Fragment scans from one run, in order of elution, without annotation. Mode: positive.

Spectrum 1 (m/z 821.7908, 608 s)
strong (>30%): 548.4748 576.5065 524.4756 547.4708 550.4903 523.4714 575.5022
medium (5-30%): 549.4874 522.4590 552.5057 578.5183 521.4539 804.7158
weak (<5%): 551.5027 604.5406 577.5195 263.2372 819.1173 520.4446 313.2738 211.2057 264.2396

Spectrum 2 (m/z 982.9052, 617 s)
strong (>30%): 102.1291
medium (5-30%): 88.1147 100.1132
weak (<5%): 601.5073

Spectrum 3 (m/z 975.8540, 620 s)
strong (>30%): 630.5501 629.5466 958.7867
medium (5-30%): 648.5054 678.5539 647.5036 676.5358 650.5196 654.5496 628.5327 677.5473
weak (<5%): 311.2345 627.5355 652.5295 940.7808 653.5432 649.5204 972.7054

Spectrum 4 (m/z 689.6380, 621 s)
strong (>30%): 370.3563 369.3524
weak (<5%): 161.1328 147.1176 243.2106 672.5768 135.1178 175.1483 233.2265 203.1791 244.2131 259.2415 257.2274 287.2735 215.1799 149.1332 162.1364 189.1641 288.2785

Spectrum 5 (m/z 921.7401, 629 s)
strong (>30%): 921.7296
medium (5-30%): 88.1137
weak (<5%): 578.5184 576.5103 577.5202 575.5037 89.1165 604.5355 918.7639 834.5898 648.5180 855.7590

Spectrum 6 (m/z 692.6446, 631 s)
strong (>30%): 370.3562 371.3595 369.3529
weak (<5%): 675.5948 161.1312 147.1174 244.2149 162.1365 135.1161 243.2131 149.1331 259.2412 175.1476 148.1201 288.2762 260.2444 203.1812 176.1532 189.1648 234.2298 219.2078 136.1213

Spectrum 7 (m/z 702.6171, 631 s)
strong (>30%): 383.3637 702.6177
medium (5-30%): 369.3545 381.3508
weak (<5%): 147.1172 161.1334 257.2307 243.2097 247.2376 135.1175 382.1637 287.2737 685.5696 133.0897 175.1504 179.1848 189.1691 261.2499 217.2000 685.6088 233.2254 201.1617

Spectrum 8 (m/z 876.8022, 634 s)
strong (>30%): 577.5153 603.5305 876.7960
medium (5-30%): 575.5005 859.7712 579.5244 605.5374 578.9067 265.2519 579.0957 578.5259 579.2744 874.0010 605.1451 339.2892
weak (<5%): 549.4849 239.2370 313.2740 247.2424 601.6109 841.7601 604.5624

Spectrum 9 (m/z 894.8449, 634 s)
strong (>30%): 894.8438
medium (5-30%): 88.1141 577.5188 578.5270
weak (<5%): 597.4844 859.7202 829.6784 575.4979 606.5333 592.5268 578.4917 621.4684 609.5420 551.4939 549.4948 877.7454 829.6370 59.0639 859.6850

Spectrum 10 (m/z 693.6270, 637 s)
strong (>30%): 371.3581 370.3543 693.6237 372.3591 369.3520
medium (5-30%): 676.6147 161.1306
weak (<5%): 147.1168 244.2107 248.2427 136.1211 258.2256 176.1485 148.1214 676.5792 177.1565 150.1359 245.2110 215.1826 175.1453 219.2082 233.2266

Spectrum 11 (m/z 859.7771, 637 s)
strong (>30%): 859.7700
medium (5-30%): 577.5168 603.5381 579.5269 562.5250 575.4988
weak (<5%): 758.5614 561.5161 758.5837 600.4978 842.7701 605.5533 564.5522 559.5054 586.5225 841.7717 842.8073 564.5225 560.5125 563.5380 841.7234 184.0737

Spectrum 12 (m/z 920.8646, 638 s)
strong (>30%): 920.8566
medium (5-30%): 88.1126 577.5101 575.5045
weak (<5%): 604.5346 549.4794 647.5115 623.5449 903.7682 619.5596 578.5161 603.5308 601.5179 917.8183 885.8565 860.7790 100.1148

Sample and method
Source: Mus musculus
Sample: enos background: +/+; health: control; genotype: db/m; material: plasma
Title: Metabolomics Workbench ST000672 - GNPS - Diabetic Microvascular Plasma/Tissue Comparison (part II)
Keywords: Metabolomics Workbench, ST000672, MS analysis
Accession: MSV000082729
